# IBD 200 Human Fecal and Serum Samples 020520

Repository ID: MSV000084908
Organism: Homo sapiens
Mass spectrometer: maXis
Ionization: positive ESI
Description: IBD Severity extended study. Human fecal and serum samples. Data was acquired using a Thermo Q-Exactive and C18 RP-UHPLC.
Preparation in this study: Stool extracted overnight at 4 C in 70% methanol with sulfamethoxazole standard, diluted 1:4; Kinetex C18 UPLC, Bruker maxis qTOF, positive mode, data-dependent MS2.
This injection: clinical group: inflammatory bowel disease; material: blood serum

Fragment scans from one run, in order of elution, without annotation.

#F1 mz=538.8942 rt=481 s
86.096 , 6 / 104.105 , 5 / 181.078 , 5 / 251.125 , 7 / 271.140 , 6 / 295.158 , 5 / 295.194 , 5 / 313.205 , 11 / 319.195 , 41 / 320.200 , 28 / 321.208 , 11 / 337.205 , 66 / 338.209 , 12 / 339.216 , 10 / 343.204 , 6 / 355.214 , 6 / 380.263 , 6 / 398.765 , 16 / 399.292 , 11 / 399.768 , 5 / 408.313 , 6 / 478.329 , 100 / 479.335 , 22 / 480.337 , 7 / 497.287 , 6 / 502.328 , 6

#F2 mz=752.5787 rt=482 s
86.098 , 2 / 97.064 , 2 / 115.073 , 2 / 177.111 , 2 / 184.072 , 100 / 307.295 , 2 / 361.273 , 29 / 362.278 , 12 / 363.285 , 3 / 364.261 , 6 / 365.268 , 2 / 385.272 , 12 / 386.277 , 11 / 388.288 , 1 / 392.293 , 17 / 393.290 , 2 / 466.325 , 2 / 478.329 , 2 / 484.284 , 3 / 608.505 , 4 / 609.522 , 5 / 611.531 , 4 / 612.544 , 5 / 613.549 , 2 / 667.485 , 2 / 694.512 , 3 / 695.523 , 3 / 725.562 , 6 / 726.559 , 4 / 749.517 , 3 / 750.048 , 2 / 750.544 , 2 / 751.060 , 1

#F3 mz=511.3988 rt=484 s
97.099 , 13 / 153.090 , 18 / 171.100 , 57 / 172.102 , 10 / 184.073 , 10 / 189.110 , 17 / 221.151 , 18 / 225.184 , 9 / 239.161 , 32 / 257.171 , 64 / 319.195 , 9 / 325.227 , 14 / 362.258 , 12 / 362.764 , 9 / 371.265 , 45 / 371.764 , 56 / 380.266 , 15 / 380.773 , 12 / 409.261 , 18 / 427.270 , 100 / 428.274 , 20 / 509.282 , 19

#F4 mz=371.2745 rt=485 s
86.097 , 7 / 104.105 , 9 / 136.931 , 6 / 162.946 , 20 / 198.962 , 7 / 222.016 , 6 / 259.170 , 5 / 264.267 , 14 / 265.277 , 6 / 311.294 , 100 / 312.296 , 22 / 313.298 , 8 / 362.258 , 6 / 362.761 , 7 / 369.302 , 17

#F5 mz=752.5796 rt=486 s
89.058 , 3 / 123.082 , 2 / 177.110 , 2 / 184.039 , 2 / 184.072 , 100 / 269.221 , 2 / 361.273 , 40 / 362.279 , 8 / 363.278 , 3 / 364.267 , 5 / 365.269 , 5 / 385.269 , 15 / 386.274 , 9 / 387.281 , 5 / 392.293 , 20 / 393.292 , 6 / 438.293 , 2 / 466.326 , 3 / 467.336 , 2 / 484.282 , 3 / 607.509 , 3 / 608.509 , 2 / 609.523 , 3 / 611.536 , 10 / 612.543 , 5 / 613.550 , 2 / 666.479 , 3 / 694.512 , 4 / 695.523 , 3 / 725.557 , 9 / 726.558 , 5 / 727.571 , 2 / 734.544 , 2 / 749.534 , 5 / 750.043 , 3 / 751.044 , 3

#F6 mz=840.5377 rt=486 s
86.095 , 11 / 146.980 , 20 / 184.073 , 100 / 185.074 , 8 / 542.483 , 7 / 577.524 , 16 / 578.521 , 9 / 586.270 , 6 / 597.474 , 7 / 654.600 , 6 / 666.472 , 6 / 694.516 , 5 / 721.482 , 22 / 722.559 , 9 / 723.532 , 6 / 725.550 , 20 / 726.566 , 8 / 727.551 , 5 / 753.601 , 10 / 777.590 , 12 / 778.594 , 11 / 780.554 , 58 / 781.553 , 32 / 782.558 , 16 / 782.627 , 10 / 836.618 , 8 / 836.669 , 6 / 837.477 , 6 / 837.616 , 10 / 837.681 , 14 / 838.490 , 8 / 838.640 , 14

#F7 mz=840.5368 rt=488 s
146.982 , 17 / 184.072 , 100 / 539.286 , 4 / 542.496 , 5 / 577.510 , 6 / 597.469 , 5 / 598.486 , 6 / 653.598 , 8 / 666.490 , 15 / 667.495 , 5 / 721.490 , 15 / 723.520 , 5 / 725.508 , 6 / 725.556 , 21 / 726.567 , 18 / 777.617 , 5 / 778.606 , 9 / 780.551 , 79 / 781.556 , 26 / 782.560 , 19 / 783.583 , 6 / 836.621 , 4 / 836.672 , 12 / 837.624 , 7 / 837.680 , 5 / 838.515 , 10 / 838.633 , 14 / 838.698 , 5

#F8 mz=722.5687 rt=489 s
86.093 , 9 / 133.085 , 8 / 177.110 , 5 / 184.073 , 18 / 185.076 , 4 / 520.501 , 4 / 542.492 , 20 / 543.494 , 4 / 544.494 , 3 / 583.510 , 5 / 666.484 , 100 / 667.488 , 42 / 668.493 , 4 / 720.485 , 3 / 720.591 , 7

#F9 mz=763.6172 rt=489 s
184.072 , 100 / 185.075 , 12 / 186.076 , 3 / 625.518 , 1 / 759.574 , 12 / 760.583 , 53 / 761.589 , 26

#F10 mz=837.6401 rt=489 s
86.096 , 5 / 98.982 , 3 / 146.980 , 6 / 184.072 , 100 / 185.075 , 7 / 479.336 , 3 / 502.338 , 3 / 543.492 , 3 / 575.500 , 9 / 577.522 , 4 / 579.511 , 3 / 628.529 , 3 / 650.514 , 5 / 651.544 , 9 / 652.539 , 4 / 652.601 , 13 / 653.598 , 4 / 721.477 , 6 / 723.496 , 4 / 725.544 , 3 / 774.515 , 6 / 775.526 , 13 / 776.541 , 6 / 776.598 , 13 / 777.592 , 8 / 779.600 , 3 / 780.550 , 33 / 781.555 , 11 / 782.563 , 7 / 783.583 , 4 / 833.591 , 8 / 834.492 , 5 / 834.604 , 22 / 834.665 , 5 / 835.595 , 12 / 835.671 , 27

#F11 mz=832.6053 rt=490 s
86.097 , 9 / 89.057 , 5 / 103.076 , 3 / 131.105 , 3 / 146.980 , 23 / 147.101 , 4 / 184.072 , 100 / 185.076 , 10 / 228.038 , 3 / 478.328 , 4 / 506.369 , 6 / 575.507 , 8 / 577.534 , 4 / 629.555 , 4 / 647.503 , 11 / 648.512 , 5 / 649.523 , 30 / 650.521 , 12 / 651.522 , 9 / 652.600 , 4 / 653.605 , 4 / 725.570 , 4 / 771.505 , 9 / 772.497 , 6 / 773.511 , 21 / 774.517 , 19 / 775.522 , 14 / 776.533 , 6 / 776.598 , 12 / 777.583 , 4 / 778.606 , 4 / 780.556 , 6 / 828.479 , 3 / 829.035 , 4 / 829.702 , 5 / 830.567 , 28

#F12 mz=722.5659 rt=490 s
86.096 , 8 / 103.074 , 5 / 117.090 , 3 / 184.073 , 28 / 361.275 , 3 / 542.488 , 19 / 543.500 , 5 / 544.484 , 4 / 583.506 , 3 / 666.486 , 100 / 667.486 , 32 / 668.490 , 6 / 719.588 , 6 / 720.477 , 6 / 720.590 , 6 / 722.571 , 4

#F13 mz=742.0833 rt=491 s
124.999 , 6 / 184.072 , 100 / 191.131 , 5 / 205.138 , 4 / 355.183 , 4 / 369.191 , 4 / 373.201 , 4 / 599.503 , 16 / 600.509 , 12 / 603.535 , 84 / 604.536 , 35 / 666.480 , 8 / 682.487 , 5 / 703.576 , 12 / 704.575 , 5 / 705.574 , 4 / 725.554 , 26 / 726.569 , 9 / 727.562 , 4

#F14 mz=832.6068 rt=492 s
86.094 , 3 / 146.980 , 19 / 184.071 , 100 / 185.075 , 6 / 502.326 , 3 / 576.513 , 3 / 627.533 , 5 / 629.554 , 4 / 630.559 , 3 / 647.495 , 13 / 648.500 , 7 / 649.519 , 21 / 650.519 , 13 / 651.533 , 14 / 652.600 , 7 / 653.603 , 3 / 666.481 , 3 / 771.489 , 11 / 772.493 , 4 / 773.506 , 23 / 774.513 , 16 / 775.521 , 12 / 775.595 , 3 / 776.526 , 4 / 776.589 , 13 / 777.484 , 4 / 777.551 , 3 / 777.599 , 4 / 780.564 , 6 / 830.564 , 10

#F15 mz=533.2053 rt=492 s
146.877 , 3 / 161.095 , 41 / 162.099 , 6 / 164.017 , 4 / 175.111 , 23 / 176.114 , 8 / 231.174 , 100 / 232.176 , 11 / 233.189 , 4 / 258.055 , 3 / 339.254 , 11 / 340.254 , 6 / 362.256 , 7 / 362.760 , 3 / 382.182 , 41 / 383.181 , 16 / 384.191 , 7 / 471.326 , 3

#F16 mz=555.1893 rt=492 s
371.259 , 4 / 404.164 , 100 / 405.169 , 17 / 406.157 , 11

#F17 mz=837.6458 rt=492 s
86.095 , 8 / 146.980 , 25 / 184.072 , 100 / 185.075 , 8 / 478.327 , 4 / 575.516 , 6 / 576.507 , 6 / 650.523 , 13 / 651.537 , 10 / 652.529 , 7 / 652.609 , 9 / 666.492 , 9 / 721.482 , 8 / 722.492 , 7 / 722.566 , 4 / 725.559 , 23 / 726.572 , 5 / 774.508 , 9 / 775.499 , 7 / 775.550 , 10 / 776.528 , 12 / 776.592 , 16 / 777.518 , 5 / 777.607 , 7 / 778.607 , 7 / 780.553 , 36 / 781.555 , 16 / 781.613 , 6 / 782.567 , 16 / 783.575 , 10 / 833.598 , 15 / 834.484 , 6 / 834.595 , 24 / 835.475 , 4 / 835.602 , 16 / 835.664 , 34

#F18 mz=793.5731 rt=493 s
125.002 , 3 / 133.089 , 4 / 172.109 , 3 / 177.119 , 3 / 184.073 , 100 / 185.074 , 16 / 186.076 , 8 / 234.129 , 4 / 259.146 , 3 / 417.243 , 3 / 478.326 , 3 / 648.504 , 3 / 651.555 , 3 / 653.543 , 9 / 654.564 , 3 / 666.500 , 6 / 725.554 , 42 / 726.562 , 12 / 727.559 , 7 / 730.493 , 3 / 754.512 , 3 / 758.570 , 5 / 780.559 , 7 / 782.569 , 4 / 785.648 , 4 / 789.532 , 7 / 789.562 , 8 / 789.675 , 11 / 790.574 , 10 / 790.660 , 5 / 791.588 , 9 / 793.563 , 16

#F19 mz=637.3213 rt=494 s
313.132 , 5 / 337.024 , 21 / 393.083 , 30 / 394.087 , 8 / 517.318 , 5 / 525.179 , 35 / 526.186 , 11 / 527.189 , 5 / 581.242 , 100 / 582.248 , 34 / 583.255 , 5 / 635.127 , 5 / 635.428 , 5 / 635.502 , 8

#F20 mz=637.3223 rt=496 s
147.116 , 5 / 337.025 , 25 / 338.022 , 5 / 393.093 , 20 / 394.093 , 4 / 400.255 , 4 / 413.070 , 4 / 525.182 , 43 / 526.190 , 10 / 581.243 , 100 / 582.246 , 37 / 583.245 , 9 / 633.466 , 5 / 635.482 , 9

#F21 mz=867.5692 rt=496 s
184.074 , 100 / 513.159 , 21 / 598.570 , 21 / 604.550 , 20 / 605.553 , 69 / 606.554 , 24 / 623.509 , 31 / 666.488 , 30 / 721.482 , 30 / 725.553 , 38 / 726.553 , 35 / 747.490 , 21 / 753.611 , 26 / 780.557 , 69 / 806.572 , 38 / 808.579 , 27 / 809.640 , 29

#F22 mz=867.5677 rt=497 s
86.100 , 36 / 184.074 , 94 / 605.503 , 41 / 605.553 , 62 / 606.554 , 49 / 725.553 , 80 / 726.560 , 38 / 747.506 , 48 / 753.590 , 38 / 780.551 , 100 / 781.616 , 46 / 796.542 , 35 / 806.569 , 59 / 807.566 , 47 / 835.587 , 36 / 865.534 , 41

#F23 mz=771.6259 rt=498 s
86.096 , 2 / 117.068 , 2 / 124.999 , 1 / 133.084 , 1 / 133.101 , 1 / 146.980 , 3 / 164.011 , 2 / 183.111 , 1 / 184.072 , 100 / 185.077 , 11 / 186.077 , 3 / 385.273 , 13 / 386.278 , 2 / 390.278 , 3 / 391.280 , 1 / 599.502 , 2 / 633.538 , 1 / 634.530 , 1 / 666.479 , 4 / 667.494 , 1 / 723.484 , 1 / 725.556 , 1 / 726.567 , 2 / 727.464 , 1 / 731.502 , 3 / 758.569 , 1 / 759.587 , 1 / 768.581 , 3 / 769.573 , 2 / 771.624 , 2

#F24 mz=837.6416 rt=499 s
86.095 , 8 / 89.059 , 5 / 94.073 , 3 / 124.997 , 6 / 146.980 , 14 / 184.072 , 100 / 185.077 , 5 / 575.497 , 5 / 577.521 , 5 / 587.092 , 3 / 597.490 , 6 / 599.507 , 3 / 649.515 , 3 / 650.521 , 6 / 651.529 , 10 / 652.527 , 6 / 652.604 , 17 / 653.609 , 7 / 721.474 , 5 / 725.558 , 7 / 726.562 , 6 / 774.510 , 5 / 775.528 , 17 / 776.534 , 12 / 776.600 , 21 / 777.596 , 11 / 778.599 , 7 / 780.555 , 23 / 781.561 , 8 / 782.566 , 8 / 833.585 , 14 / 834.500 , 5 / 834.596 , 37 / 835.613 , 18 / 835.660 , 16 / 837.640 , 6

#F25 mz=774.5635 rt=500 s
86.097 , 3 / 91.053 , 1 / 97.062 , 2 / 104.106 , 1 / 120.965 , 1 / 121.099 , 1 / 124.997 , 2 / 133.084 , 1 / 146.980 , 10 / 164.007 , 6 / 184.072 , 100 / 185.076 , 5 / 186.076 , 2 / 293.307 , 1 / 305.277 , 2 / 385.273 , 19 / 386.275 , 7 / 387.277 , 2 / 390.272 , 9 / 391.275 , 1 / 464.309 , 1 / 502.326 , 1 / 564.389 , 1 / 575.504 , 4 / 597.486 , 12 / 633.518 , 5 / 634.528 , 2 / 721.478 , 9 / 727.447 , 2 / 731.497 , 3 / 732.494 , 2 / 770.602 , 2 / 771.518 , 2 / 771.611 , 2 / 772.568 , 1 / 772.625 , 1

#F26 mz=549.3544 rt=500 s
104.104 , 58 / 163.009 , 38 / 205.057 , 41 / 331.227 , 34 / 343.193 , 100 / 513.367 , 45

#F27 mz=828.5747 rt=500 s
71.073 , 4 / 86.097 , 10 / 146.981 , 20 / 184.072 , 100 / 185.076 , 12 / 305.980 , 3 / 489.251 , 3 / 626.529 , 4 / 627.540 , 4 / 629.555 , 3 / 645.487 , 11 / 646.494 , 7 / 647.504 , 24 / 648.505 , 10 / 649.521 , 22 / 650.520 , 12 / 651.530 , 5 / 666.485 , 3 / 747.486 , 3 / 769.475 , 4 / 770.482 , 5 / 771.498 , 18 / 772.511 , 8 / 773.515 , 23 / 774.515 , 8 / 775.531 , 4 / 782.546 , 3 / 826.556 , 3

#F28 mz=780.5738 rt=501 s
86.095 , 5 / 146.980 , 19 / 184.072 , 100 / 185.076 , 5 / 575.503 , 5 / 576.509 , 2 / 577.521 , 2 / 597.487 , 13 / 598.494 , 3 / 599.498 , 6 / 600.503 , 1 / 666.481 , 1 / 721.477 , 11 / 722.484 , 5 / 723.495 , 5 / 724.500 , 2 / 725.564 , 1

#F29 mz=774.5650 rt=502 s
71.088 , 1 / 86.094 , 3 / 104.103 , 2 / 131.083 , 2 / 133.085 , 4 / 146.979 , 5 / 177.111 , 2 / 184.072 , 100 / 185.077 , 3 / 191.125 , 1 / 246.230 , 2 / 385.274 , 27 / 386.276 , 6 / 390.279 , 5 / 391.282 , 2 / 399.329 , 1 / 444.212 , 1 / 478.327 , 1 / 508.282 , 2 / 542.489 , 1 / 575.506 , 3 / 597.488 , 9 / 633.532 , 3 / 634.517 , 1 / 635.521 , 1 / 637.578 , 2 / 638.523 , 2 / 666.472 , 1 / 721.477 , 9 / 725.559 , 1 / 731.489 , 2 / 732.516 , 1 / 770.607 , 1 / 771.609 , 1 / 772.617 , 3

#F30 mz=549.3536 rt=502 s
86.095 , 59 / 87.066 , 31 / 181.083 , 33 / 184.070 , 52 / 295.186 , 38 / 313.202 , 100 / 331.209 , 32 / 343.196 , 88 / 372.268 , 31 / 447.284 , 36 / 506.367 , 39

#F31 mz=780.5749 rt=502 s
86.096 , 5 / 124.999 , 2 / 146.981 , 13 / 184.072 , 100 / 185.075 , 4 / 575.502 , 3 / 576.511 , 1 / 577.516 , 1 / 597.487 , 9 / 598.491 , 4 / 599.499 , 4 / 600.506 , 1 / 721.480 , 7 / 722.481 , 3 / 723.495 , 5 / 724.499 , 2 / 725.555 , 2

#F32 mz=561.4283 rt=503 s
97.066 , 36 / 237.108 , 38 / 337.242 , 52 / 543.401 , 45 / 558.290 , 39 / 559.401 , 100 / 559.538 , 41

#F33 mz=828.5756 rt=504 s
86.097 , 6 / 146.981 , 16 / 184.072 , 100 / 185.075 , 2 / 242.172 , 2 / 305.984 , 3 / 323.150 , 2 / 503.326 , 2 / 526.329 , 3 / 625.502 , 2 / 645.483 , 7 / 646.492 , 6 / 647.501 , 9 / 648.509 , 3 / 649.515 , 10 / 650.516 , 5 / 769.473 , 9 / 770.487 , 7 / 771.492 , 16 / 772.499 , 6 / 773.513 , 12 / 774.520 , 9 / 775.512 , 4 / 824.620 , 3 / 824.667 , 2 / 825.674 , 3 / 826.542 , 2

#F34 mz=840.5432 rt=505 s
86.096 , 10 / 146.982 , 8 / 184.072 , 100 / 185.076 , 9 / 186.072 , 5 / 576.509 , 4 / 578.522 , 8 / 597.491 , 6 / 653.615 , 4 / 666.490 , 10 / 721.477 , 10 / 722.466 , 4 / 723.492 , 7 / 725.549 , 9 / 777.597 , 7 / 778.539 , 4 / 778.622 , 11 / 780.555 , 33 / 781.557 , 14 / 781.619 , 4 / 782.564 , 30 / 783.578 , 10 / 836.608 , 12 / 836.651 , 10 / 836.686 , 12 / 837.521 , 9 / 837.618 , 11 / 837.678 , 10 / 838.532 , 12 / 838.622 , 8

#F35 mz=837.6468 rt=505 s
86.095 , 9 / 146.983 , 8 / 184.072 , 100 / 185.075 , 4 / 186.080 , 2 / 385.279 , 2 / 478.355 , 2 / 575.491 , 2 / 578.524 , 4 / 650.524 , 3 / 650.589 , 3 / 651.534 , 10 / 652.551 , 4 / 652.595 , 7 / 653.608 , 3 / 666.477 , 2 / 721.479 , 3 / 722.486 , 4 / 725.562 , 4 / 774.521 , 3 / 775.524 , 18 / 775.577 , 4 / 776.513 , 5 / 776.590 , 12 / 777.597 , 5 / 778.602 , 3 / 780.555 , 12 / 781.557 , 8 / 782.569 , 11 / 783.578 , 4 / 833.507 , 2 / 833.585 , 6 / 834.598 , 27 / 835.501 , 3 / 835.599 , 12 / 835.666 , 19

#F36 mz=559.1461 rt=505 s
223.062 , 61 / 227.039 , 53 / 255.119 , 53 / 268.990 , 100 / 281.174 , 77 / 337.200 , 63 / 357.059 , 61 / 373.106 , 87 / 478.351 , 55

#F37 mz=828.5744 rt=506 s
86.096 , 5 / 146.980 , 11 / 164.989 , 2 / 184.072 , 100 / 185.075 , 5 / 447.287 , 2 / 453.232 , 2 / 479.339 , 2 / 502.320 , 2 / 625.518 , 2 / 627.553 , 3 / 645.484 , 10 / 646.483 , 4 / 647.497 , 10 / 648.499 , 4 / 649.516 , 10 / 650.520 , 4 / 651.527 , 3 / 769.483 , 8 / 770.491 , 7 / 771.500 , 10 / 772.491 , 4 / 773.506 , 9 / 774.514 , 3 / 774.579 , 3 / 775.521 , 2

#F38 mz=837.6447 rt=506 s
86.096 , 3 / 133.083 , 4 / 146.980 , 12 / 159.138 , 2 / 184.072 , 100 / 185.074 , 5 / 186.082 , 3 / 478.331 , 2 / 479.336 , 2 / 491.247 , 3 / 576.504 , 2 / 598.488 , 2 / 629.550 , 2 / 650.525 , 9 / 651.527 , 12 / 652.527 , 4 / 652.605 , 5 / 653.595 , 6 / 666.487 , 4 / 721.492 , 2 / 722.489 , 2 / 723.499 , 4 / 771.485 , 2 / 774.521 , 4 / 775.531 , 11 / 776.588 , 13 / 777.540 , 2 / 777.595 , 9 / 780.557 , 10 / 781.554 , 7 / 782.560 , 9 / 783.559 , 4 / 833.584 , 7 / 834.602 , 20 / 835.615 , 10 / 835.669 , 19

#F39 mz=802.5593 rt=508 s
86.096 , 3 / 146.981 , 7 / 184.072 , 100 / 185.075 , 5 / 186.076 , 1 / 601.513 , 1 / 619.471 , 10 / 620.470 , 4 / 621.481 , 1 / 623.505 , 2 / 624.510 , 1 / 743.461 , 13 / 744.471 , 6 / 745.471 , 2 / 747.493 , 2 / 748.572 , 1

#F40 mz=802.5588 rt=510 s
86.095 , 2 / 124.998 , 2 / 146.981 , 5 / 184.072 , 100 / 185.075 , 4 / 619.472 , 11 / 620.471 , 6 / 621.480 , 2 / 623.500 , 2 / 743.466 , 11 / 744.466 , 3 / 745.477 , 2 / 747.496 , 2 / 748.494 , 1
